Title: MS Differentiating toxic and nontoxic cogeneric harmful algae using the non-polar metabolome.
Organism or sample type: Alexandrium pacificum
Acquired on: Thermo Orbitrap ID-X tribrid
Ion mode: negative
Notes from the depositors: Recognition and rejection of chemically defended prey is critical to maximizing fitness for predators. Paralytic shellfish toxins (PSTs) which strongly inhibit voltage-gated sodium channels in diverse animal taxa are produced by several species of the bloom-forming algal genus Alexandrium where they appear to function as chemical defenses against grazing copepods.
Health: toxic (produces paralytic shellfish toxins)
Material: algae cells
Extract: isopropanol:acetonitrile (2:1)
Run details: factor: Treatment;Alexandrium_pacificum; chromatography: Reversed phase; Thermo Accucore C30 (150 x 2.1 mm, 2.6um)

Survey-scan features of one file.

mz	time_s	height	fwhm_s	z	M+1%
785.426	144	3.5e5	3	-	-
883.510	144	3.4e5	3	-	-
784.427	144	3.4e5	3	-	-
763.573	144	3.2e5	6	-	-
755.531	144	3.2e5	10	-	-
781.584	144	3.0e5	6	-	-
809.579	144	2.9e5	13	-	-
440.347	144	2.9e5	3	-	-
485.349	144	2.8e5	12	-	-
325.184	144	2.8e5	3	-	-
713.521	144	2.8e5	13	-	-
771.469	144	2.7e5	10	-	-
885.569	144	2.7e5	2	-	-
583.494	144	2.5e5	9	-	-
807.599	144	2.5e5	4	-	-
533.422	144	2.4e5	4	-	-
607.421	144	2.0e5	3	-	-
726.561	144	1.8e5	5	-	-
521.422	145	7.9e5	4	1	45
467.411	145	7.5e5	6	-	-
397.296	145	7.0e5	4	-	-
597.473	145	6.2e5	6	1	46
709.526	145	5.7e5	6	1	46
737.521	145	5.6e5	6	1	37
621.473	145	5.4e5	13	-	-
855.490	145	5.3e5	6	1	47
624.492	145	4.7e5	6	-	-
525.454	145	4.6e5	6	-	-
725.521	145	4.5e5	10	-	-
635.489	145	4.4e5	12	-	-
721.526	145	4.2e5	5	1	45
707.510	145	4.2e5	4	-	-
649.505	145	4.1e5	6	1	56
563.431	145	3.7e5	15	-	-
585.473	145	3.6e5	7	-	-
893.538	145	3.6e5	3	-	-
641.499	145	3.5e5	7	-	-
570.445	145	3.4e5	5	-	-
663.484	145	3.2e5	6	-	-
553.389	145	3.0e5	3	-	-
751.443	145	3.0e5	14	-	-
677.499	145	2.8e5	6	-	-
797.579	145	2.7e5	6	-	-
755.568	145	2.7e5	7	-	-
738.561	145	2.4e5	16	-	-
865.605	145	2.4e5	9	-	-
513.453	145	2.4e5	5	-	-
512.441	145	2.3e5	8	-	-
727.537	145	2.3e5	5	-	-
809.615	145	2.2e5	4	-	-
752.540	145	2.0e5	7	-	-
811.594	145	2.0e5	13	-	-
821.579	145	1.9e5	6	-	-
685.453	145	1.8e5	4	-	-
853.605	145	1.7e5	8	-	-
679.515	146	6.6e5	7	-	-
1012.929	146	6.6e5	4	-	-
669.354	146	6.2e5	3	-	-
397.369	146	5.8e5	4	-	-
609.400	146	4.3e5	3	-	-
561.319	146	4.2e5	2	-	-
753.458	146	3.5e5	9	-	-
823.558	146	2.9e5	4	-	-
743.396	146	2.7e5	5	-	-
698.529	146	2.7e5	6	-	-
908.574	146	2.0e5	8	-	-
628.487	146	1.8e5	5	-	-
590.369	146	8.0e5	2	-	-
391.262	146	7.0e5	4	-	-
913.561	146	5.1e5	8	-	-
959.566	146	5.0e5	3	1	62
883.590	146	4.8e5	5	-	-
812.517	146	4.7e5	3	-	-
655.515	146	3.7e5	5	-	-
883.554	146	2.8e5	3	-	-
821.485	146	2.8e5	19	-	-
867.559	147	7.2e5	6	1	58
746.470	147	6.1e5	3	1	36
159.975	147	6.0e5	7	-	-
455.211	147	5.6e5	3	-	-
719.564	147	4.4e5	3	-	-
663.538	147	3.1e5	2	-	-
911.549	147	3.0e5	10	-	-
665.406	147	2.6e5	6	-	-
835.533	147	2.1e5	3	-	-
170.833	147	2.1e5	4	-	-
1365.976	147	2.0e5	10	-	-
610.477	147	4.7e5	8	-	-
576.354	147	4.4e5	3	-	-
949.537	147	3.7e5	2	-	-
803.474	147	3.0e5	9	1	59
951.534	147	2.4e5	2	-	-
782.587	147	1.6e5	3	-	-
621.377	148	6.2e5	3	-	-
591.365	148	4.6e5	2	-	-
558.310	148	4.0e5	2	-	-
905.579	148	1.7e5	3	-	-
826.533	148	1.3e5	4	-	-
465.302	148	6.7e5	3	1	42
962.932	148	5.2e5	7	-	-
825.444	148	2.3e5	3	-	-
825.549	148	1.9e5	3	-	-
511.429	148	1.6e5	7	-	-
447.276	148	1.6e5	3	-	-
903.527	149	3.4e5	5	1	61
622.372	149	2.8e5	3	-	-
703.443	149	2.6e5	10	1	61
1860.093	149	1.3e5	2	1	118
841.580	149	7.4e5	4	1	54
848.553	149	5.0e5	8	1	46
952.545	149	3.8e5	4	2	97
932.590	149	3.0e5	7	1	82
845.472	149	2.8e5	4	-	-
405.268	149	2.8e5	4	-	-
899.517	149	2.3e5	6	-	-
755.470	149	2.1e5	2	-	-
989.486	149	1.9e5	3	-	-
881.539	149	1.9e5	6	-	-
778.496	149	1.7e5	3	-	-
808.478	150	4.7e5	3	1	49
667.422	150	2.8e5	7	1	51
654.377	150	2.8e5	3	-	-
613.411	150	2.1e5	3	-	-
832.558	150	1.8e5	6	-	-
842.422	150	1.5e5	3	-	-
657.375	150	7.3e5	4	1	61
897.570	150	6.6e5	4	1	39
765.435	150	5.9e5	3	1	40
631.396	150	4.8e5	3	-	-
1062.926	150	4.5e5	5	-	-
424.351	150	4.3e5	10	-	-
742.444	150	4.0e5	3	-	-
409.369	150	2.5e5	4	-	-
605.478	150	2.3e5	11	-	-
913.601	150	1.8e5	4	-	-
781.620	150	1.6e5	6	-	-
605.442	150	1.5e5	4	-	-
259.002	150	1.4e5	7	-	-
853.605	150	1.3e5	3	-	-
837.573	150	1.2e5	6	-	-
766.593	150	1.2e5	4	-	-
657.354	151	5.5e5	4	1	32
564.354	151	5.4e5	4	1	39
311.259	151	3.1e5	3	-	-
525.254	151	2.7e5	2	-	-
468.415	151	2.6e5	10	-	-
744.454	151	2.5e5	4	-	-
431.338	151	2.2e5	4	-	-
823.631	151	1.6e5	4	-	-
783.600	151	1.2e5	4	-	-
796.603	151	1.2e5	4	-	-
667.388	151	1.2e5	3	-	-
697.562	151	1.2e5	4	-	-
391.001	151	1.1e5	6	-	-
807.494	152	6.9e5	4	1	50
581.329	152	3.7e5	3	-	-
641.315	152	3.3e5	3	-	-
518.326	152	2.2e5	2	-	-
772.500	152	2.2e5	3	-	-
513.381	152	2.1e5	6	-	-
995.193	152	2.1e5	3	-	-
892.580	152	1.9e5	8	-	-
537.323	152	1.8e5	3	-	-
682.496	152	1.6e5	6	-	-
753.516	152	1.3e5	9	-	-
828.463	152	1.2e5	6	-	-
735.451	152	6.5e5	4	-	-
555.329	152	3.5e5	3	-	-
971.659	152	3.2e5	2	-	-
881.636	152	3.0e5	7	1	57
953.549	152	3.0e5	6	-	-
865.543	152	2.5e5	8	1	73
581.515	152	2.5e5	6	-	-
546.345	152	2.0e5	3	-	-
521.328	152	1.8e5	3	-	-
731.413	152	1.6e5	2	-	-
650.508	152	1.4e5	3	-	-
879.657	152	1.3e5	3	-	-
783.563	152	1.2e5	6	-	-
666.495	152	1.2e5	4	-	-
640.524	152	1.1e5	5	-	-
805.478	153	5.4e5	4	1	46
772.454	153	4.2e5	3	-	-
951.553	153	3.3e5	3	-	-
655.442	153	3.0e5	4	-	-
671.391	153	2.8e5	4	-	-
961.582	153	2.2e5	3	1	48
173.436	153	1.7e5	6	-	-
1137.585	153	1.6e5	3	-	-
683.369	153	1.1e5	2	-	-
491.411	153	4.1e5	8	1	37
1075.559	153	2.7e5	4	1	72
433.273	153	2.4e5	6	-	-
684.451	153	1.9e5	4	-	-
855.595	153	1.9e5	3	-	-
829.475	153	1.8e5	3	-	-
726.561	153	1.3e5	3	-	-
299.099	154	2.6e5	14	-	-
397.296	154	1.7e5	4	-	-
684.477	154	1.6e5	6	-	-
962.520	154	1.3e5	3	-	-
693.452	154	3.9e5	3	1	39
523.474	154	3.5e5	10	-	-
949.517	154	2.0e5	3	1	74
609.400	154	2.0e5	4	-	-
773.440	154	1.8e5	9	-	-
783.436	154	1.7e5	2	-	-
327.254	154	1.6e5	2	-	-
521.459	155	4.3e5	9	-	-
679.443	155	2.1e5	9	-	-
830.564	155	1.7e5	3	-	-
1033.574	155	1.4e5	3	-	-
1041.505	155	7.3e5	3	1	46
963.488	155	2.9e5	3	1	48
767.477	155	1.2e5	3	-	-
828.548	155	1.1e5	2	-	-
869.575	156	5.7e5	4	1	58
693.437	156	2.2e5	4	-	-
876.585	156	1.9e5	8	1	61
669.437	156	1.6e5	4	-	-
529.366	157	3.2e5	5	-	-
581.351	157	2.2e5	2	-	-
421.369	157	2.0e5	4	-	-
594.518	157	1.4e5	6	-	-
425.400	157	6.1e5	4	1	35
821.615	157	1.9e5	11	-	-
156.981	157	1.8e5	11	-	-
796.603	157	1.8e5	8	-	-
793.620	157	1.7e5	13	-	-
719.547	157	1.6e5	11	-	-
625.504	158	8.1e5	5	1	44
569.478	158	8.0e5	7	1	49
535.438	158	8.0e5	4	1	49
767.510	158	7.4e5	4	1	38
611.489	158	7.2e5	5	-	-
681.531	158	7.0e5	6	1	55
507.443	158	6.9e5	3	1	31
459.363	158	6.1e5	3	-	-
553.483	158	6.0e5	3	1	34
483.443	158	6.0e5	3	-	-
653.536	158	5.8e5	5	1	38
475.328	158	5.6e5	4	-	-
623.525	158	5.5e5	4	1	34
505.427	158	5.4e5	4	1	37
751.573	158	5.2e5	3	1	38
159.975	158	5.1e5	10	-	-
583.494	158	5.1e5	6	1	34
723.542	158	5.0e5	3	-	-
742.466	158	4.9e5	6	-	-
707.547	158	4.7e5	7	1	50
721.562	158	4.7e5	6	1	65
655.515	158	4.6e5	3	-	-
681.458	158	4.6e5	11	1	53
715.660	158	4.3e5	2	-	-
723.578	158	4.3e5	5	1	47
1112.922	158	3.9e5	4	-	-
439.391	158	3.7e5	2	-	-
739.573	158	3.2e5	5	1	50
779.604	158	3.2e5	4	1	55
611.525	158	3.1e5	6	-	-
597.509	158	3.0e5	12	-	-
705.458	158	2.8e5	7	-	-
680.519	158	2.8e5	4	-	-
737.594	158	2.8e5	13	1	44
767.604	158	2.7e5	5	-	-
897.504	158	2.7e5	6	1	56
705.531	158	2.6e5	6	-	-
749.485	158	2.6e5	6	-	-
691.552	158	2.6e5	12	-	-
678.495	158	2.6e5	4	-	-
723.484	158	2.6e5	3	-	-
753.589	158	2.4e5	11	-	-
452.383	158	2.4e5	4	-	-
477.344	158	2.4e5	2	-	-
694.534	158	2.3e5	4	-	-
775.477	158	2.3e5	3	-	-
754.556	158	2.3e5	4	-	-
367.285	158	2.1e5	4	-	-
681.567	158	2.1e5	8	-	-
613.504	158	2.1e5	7	-	-
535.474	158	2.1e5	5	-	-
809.579	158	2.0e5	6	-	-
1162.919	158	2.0e5	8	-	-
627.520	158	1.9e5	6	-	-
512.405	158	1.9e5	4	-	-
853.641	158	1.9e5	5	-	-
767.450	158	1.9e5	6	-	-
835.630	158	1.8e5	6	-	-
707.474	158	1.8e5	17	-	-
865.641	158	1.7e5	3	-	-
427.343	158	1.7e5	5	-	-
291.008	158	1.5e5	6	-	-
863.626	158	1.5e5	7	-	-
825.610	158	1.4e5	4	-	-
555.462	158	8.0e5	6	1	37
651.520	158	8.0e5	5	1	48
761.488	158	6.2e5	3	1	64
549.454	158	5.8e5	12	1	37
761.467	158	5.2e5	5	1	44
658.472	158	5.2e5	2	-	-
772.477	158	5.2e5	4	1	37
635.525	158	5.0e5	5	-	-
737.557	158	5.0e5	7	-	-
771.427	158	5.0e5	3	1	52
667.552	158	5.0e5	5	1	59
881.509	158	4.5e5	4	1	69
1009.208	158	4.5e5	3	-	-
695.547	158	4.4e5	8	1	61
765.589	158	4.4e5	4	1	60
639.520	158	4.2e5	4	-	-
709.562	158	4.2e5	5	1	70
663.520	158	4.0e5	4	1	50
509.386	158	4.0e5	3	-	-
582.482	158	3.8e5	3	-	-
674.467	158	3.8e5	3	-	-
679.552	158	3.7e5	4	1	39
621.510	158	3.6e5	7	-	-
563.468	158	3.6e5	4	-	-
799.477	158	3.6e5	3	-	-
781.584	158	3.6e5	4	-	-
711.541	158	3.6e5	4	1	57
751.477	158	3.6e5	3	-	-
693.567	158	3.5e5	4	1	39
725.557	158	3.5e5	6	1	57
883.590	158	3.5e5	7	1	72
412.351	158	3.4e5	3	-	-
683.547	158	3.3e5	7	-	-
231.932	158	3.3e5	7	-	-
807.451	158	3.2e5	3	-	-
793.583	158	3.1e5	4	-	-
567.499	158	3.1e5	3	-	-
619.494	158	3.0e5	4	-	-
749.557	158	2.9e5	3	-	-
677.536	158	2.9e5	3	-	-
911.586	158	2.8e5	3	-	-
843.488	158	2.8e5	4	-	-
669.531	158	2.8e5	5	-	-
717.435	158	2.7e5	8	-	-
749.594	158	2.6e5	6	-	-
638.544	158	2.6e5	3	-	-
737.457	158	2.6e5	10	-	-
293.176	158	2.4e5	12	-	-
797.615	158	2.3e5	5	-	-
711.578	158	2.0e5	7	-	-
851.626	158	2.0e5	14	-	-
691.515	158	2.0e5	7	-	-
580.502	158	2.0e5	3	-	-
809.615	158	2.0e5	6	-	-
781.620	158	1.9e5	10	-	-
705.567	158	1.9e5	7	-	-
463.343	158	1.9e5	2	-	-
522.462	158	1.8e5	8	-	-
783.600	158	1.8e5	5	-	-
622.476	158	1.8e5	5	-	-
909.481	158	1.8e5	2	-	-
655.424	158	1.8e5	3	-	-
684.505	158	1.8e5	8	-	-
903.536	158	1.7e5	9	-	-
677.440	158	1.5e5	7	-	-
709.599	158	1.5e5	13	-	-
733.563	158	1.4e5	4	-	-
768.571	158	1.4e5	8	-	-
747.578	158	1.4e5	5	-	-
791.604	158	1.3e5	9	-	-
777.552	158	1.3e5	9	-	-
607.494	159	7.6e5	6	1	61
665.536	159	6.3e5	6	-	-
356.158	159	5.9e5	3	-	-
667.479	159	5.5e5	6	1	33
1014.535	159	4.3e5	3	-	-
353.163	159	3.7e5	3	-	-
698.521	159	3.2e5	4	-	-
795.599	159	2.9e5	6	-	-
680.474	159	2.9e5	7	-	-
513.381	159	2.7e5	5	-	-
837.610	159	2.6e5	4	-	-
622.513	159	2.4e5	7	-	-
496.365	159	2.2e5	4	-	-
695.583	159	2.1e5	9	-	-
780.571	159	2.1e5	5	-	-
777.589	159	2.0e5	8	-	-
625.541	159	2.0e5	4	-	-
540.473	159	2.0e5	13	-	-
753.412	159	1.8e5	7	-	-
578.487	159	1.8e5	11	-	-
468.378	159	1.8e5	5	-	-
585.400	159	1.7e5	3	-	-
696.514	159	1.7e5	8	-	-
763.609	159	1.6e5	7	-	-
933.546	159	1.6e5	6	-	-
636.492	159	1.4e5	19	-	-
755.474	159	7.6e5	4	1	37
173.435	159	4.7e5	4	-	-
255.233	159	4.6e5	6	-	-
597.390	159	3.8e5	4	-	-
735.578	159	2.8e5	5	-	-
749.507	159	2.7e5	4	-	-
936.606	159	2.3e5	7	-	-
1185.767	159	2.1e5	3	1	71
641.463	159	2.1e5	8	-	-
